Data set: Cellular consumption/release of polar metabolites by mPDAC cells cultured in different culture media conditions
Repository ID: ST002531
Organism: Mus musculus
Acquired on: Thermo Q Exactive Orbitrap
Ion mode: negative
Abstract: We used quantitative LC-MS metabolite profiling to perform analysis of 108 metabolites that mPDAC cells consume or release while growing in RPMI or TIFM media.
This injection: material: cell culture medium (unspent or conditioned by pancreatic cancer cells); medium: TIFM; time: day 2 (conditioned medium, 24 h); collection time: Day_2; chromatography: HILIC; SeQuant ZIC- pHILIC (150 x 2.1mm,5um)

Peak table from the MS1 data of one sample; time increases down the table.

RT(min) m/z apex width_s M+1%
0.19 136.045 5.4e4 10 -
0.27 553.723 2.2e4 7 -
0.36 96.978 1.2e5 18 -
0.52 166.995 2.2e4 35 -
0.58 159.485 2.9e4 9 -
0.70 159.482 3.0e4 6 -
0.72 136.045 3.7e4 39 -
0.72 637.919 2.5e4 9 -
0.74 115.004 2.8e4 11 -
0.78 159.485 2.7e4 11 -
0.80 94.984 3.1e4 11 -
0.82 96.978 1.2e5 35 -
0.84 127.012 3.4e4 9 -
0.86 94.985 2.9e4 22 -
0.88 423.918 2.7e4 15 -
0.90 637.941 2.5e4 24 -
0.96 115.005 3.5e4 24 -
1.00 159.484 2.8e4 7 -
1.07 423.947 2.6e4 6 -
1.07 94.990 2.3e4 16 -
1.11 141.925 4.2e4 73 -
1.15 96.978 1.3e5 26 -
1.15 154.949 4.2e4 74 -
1.17 76.971 1.1e5 13 -
1.17 232.927 7.4e4 57 -
1.23 310.905 2.1e4 26 -
1.29 115.005 3.4e4 23 -
1.33 436.861 2.2e4 17 -
1.35 162.962 2.5e4 15 -
1.37 159.489 2.9e4 17 -
1.39 136.045 2.9e4 19 -
1.39 137.992 2.3e4 18 -
1.43 252.886 6.0e4 58 -
1.43 423.933 2.7e4 12 -
1.45 76.971 1.1e5 12 -
1.45 143.917 1.1e5 5 -
1.47 637.957 2.5e4 9 -
1.47 360.891 2.4e4 13 -
1.53 104.005 2.6e4 34 -
1.53 302.931 2.0e4 10 -
1.55 141.925 4.0e4 23 -
1.57 170.084 2.0e4 34 -
1.57 499.153 2.0e4 13 -
1.59 76.971 1.1e5 7 -
1.59 184.970 3.2e4 16 -
1.59 197.960 2.7e4 97 -
1.59 136.045 2.4e4 13 -
1.61 411.093 5.7e4 57 -
1.61 173.959 5.0e4 97 -
1.61 115.004 3.7e4 11 -
1.61 94.985 2.5e4 9 -
1.63 277.966 3.4e4 13 -
1.65 485.138 2.7e4 7 -
1.67 105.937 3.5e4 100 -
1.67 423.966 3.0e4 7 -
1.67 115.922 2.7e4 52 -
1.71 76.971 1.3e5 58 -
1.73 208.936 4.9e4 12 -
1.73 123.990 4.5e4 11 -
1.73 210.933 2.1e4 10 -
1.73 137.968 2.0e4 5 -
1.75 182.962 2.7e4 5 -
1.75 142.918 2.5e4 12 -
1.75 201.115 2.0e4 7 -
1.77 825.660 2.9e4 5 -
1.77 115.005 2.7e4 6 -
1.79 479.290 4.7e4 6 -
1.81 96.978 1.8e5 124 -
1.81 906.711 1.1e5 12 -
1.81 475.293 6.6e4 6 -
1.81 221.157 5.9e4 6 -
1.81 152.004 5.5e4 6 -
1.83 239.062 2.1e5 22 -
1.83 797.638 1.7e5 22 -
1.83 878.688 1.7e5 22 -
1.83 451.258 8.3e4 7 -
1.83 653.307 4.8e4 6 -
1.85 785.646 2.2e5 14 -
1.85 807.678 1.1e5 5 -
1.85 824.649 1.0e5 12 -
1.85 855.673 1.0e5 7 -
1.85 316.183 9.7e4 8 -
1.85 915.609 7.3e4 8 -
1.87 752.645 1.5e5 26 -
1.87 115.996 8.9e4 8 -
1.87 98.832 8.6e4 8 -
1.89 860.707 2.6e5 24 -
1.89 165.042 2.1e5 14 -
1.89 433.159 1.9e5 16 -
1.89 887.724 1.8e5 15 -
1.89 423.940 1.8e5 23 -
1.89 787.662 1.6e5 16 -
1.89 188.418 1.4e5 13 -
1.89 775.627 1.2e5 14 -
1.89 890.745 1.1e5 17 -
1.89 753.679 9.9e4 7 -
1.89 270.254 9.5e4 24 -
1.89 192.224 6.1e4 6 -
1.91 371.283 2.4e5 14 -
1.91 778.650 2.0e5 22 -
1.91 875.669 1.8e5 22 -
1.91 210.349 1.4e5 14 -
1.91 232.615 1.2e5 13 -
1.91 271.321 1.2e5 22 -
1.91 725.609 1.1e5 20 -
1.91 162.539 1.1e5 17 -
1.91 72.690 1.0e5 10 -
1.91 94.773 9.6e4 10 -
1.91 105.986 9.1e4 19 -
1.91 75.478 8.9e4 22 -
1.91 287.177 8.4e4 7 -
1.91 93.007 8.2e4 15 -
1.91 165.601 8.1e4 20 -
1.93 255.276 2.5e5 9 -
1.93 683.501 2.5e5 9 51
1.93 712.586 2.2e5 12 -
1.93 395.248 2.1e5 10 51
1.93 684.554 2.0e5 15 -
1.93 353.203 1.9e5 15 -
1.93 349.279 1.7e5 15 -
1.93 755.664 1.7e5 21 -
1.93 294.402 1.6e5 15 -
1.93 751.635 1.6e5 23 -
1.93 797.738 1.2e5 19 -
1.93 469.734 1.2e5 14 -
1.93 384.522 1.1e5 8 -
1.93 85.211 9.9e4 13 -
1.93 115.990 9.2e4 15 -
1.93 97.521 9.2e4 16 -
1.93 119.312 9.0e4 20 -
1.93 150.205 8.4e4 16 -
1.93 109.239 8.0e4 19 -
1.93 81.553 6.9e4 19 -
1.95 387.188 2.3e5 15 -
1.95 796.627 2.1e5 15 -
1.95 553.745 2.1e5 8 -
1.95 334.985 2.1e5 8 -
1.95 70.818 1.9e5 17 -
1.95 715.618 1.7e5 17 -
1.95 686.429 1.4e5 10 -
1.95 92.471 1.3e5 16 -
1.95 168.752 1.3e5 15 -
1.95 826.663 1.3e5 14 -
1.95 355.269 1.3e5 26 -
1.95 128.692 1.2e5 14 -
1.95 341.000 1.2e5 12 -
1.95 216.296 1.1e5 20 -
1.95 167.032 1.1e5 17 -
1.95 144.137 1.1e5 19 -
1.95 256.742 1.0e5 6 -
1.95 158.589 1.0e5 16 -
1.95 328.186 1.0e5 13 -
1.95 337.208 1.0e5 17 -
1.95 115.977 9.9e4 7 -
1.95 541.273 9.8e4 8 -
1.95 227.528 9.7e4 17 -
1.95 107.594 9.5e4 19 -
1.95 586.754 9.5e4 9 -
1.95 108.137 9.3e4 19 -
1.95 89.206 9.3e4 19 -
1.95 192.244 9.3e4 22 -
1.95 264.923 9.3e4 16 -
1.95 211.733 9.1e4 17 -
1.95 96.133 8.8e4 17 -
1.95 152.924 8.7e4 17 -
1.95 85.207 8.2e4 8 -
1.95 85.251 8.1e4 8 -
1.95 117.436 7.9e4 21 -
1.95 119.947 7.6e4 16 -
1.97 392.269 2.1e5 23 -
1.97 457.230 2.1e5 14 -
1.97 662.408 1.9e5 17 -
1.97 283.288 1.8e5 12 -
1.97 350.364 1.5e5 15 -
1.97 159.429 1.4e5 19 -
1.97 483.227 1.3e5 13 -
1.97 124.008 1.3e5 25 -
1.97 271.339 1.2e5 9 -
1.97 197.527 1.2e5 15 -
1.97 283.315 1.1e5 9 -
1.97 136.086 1.1e5 17 -
1.97 340.817 1.1e5 9 -
1.97 109.795 1.0e5 13 -
1.97 230.305 9.7e4 12 -
1.97 85.183 8.8e4 13 -
1.97 77.288 8.7e4 7 -
1.97 80.141 8.2e4 17 -
1.97 79.106 8.1e4 21 -
1.97 82.637 8.0e4 12 -
1.97 87.592 7.9e4 20 -
1.97 152.012 7.0e4 13 -
1.99 283.140 2.0e5 9 -
1.99 655.468 2.0e5 14 -
1.99 523.377 1.7e5 19 -
1.99 159.548 1.4e5 16 -
1.99 401.312 1.4e5 14 -
1.99 245.160 1.2e5 20 -
1.99 205.875 1.2e5 14 -
1.99 92.470 1.2e5 9 -
1.99 138.029 1.1e5 7 -
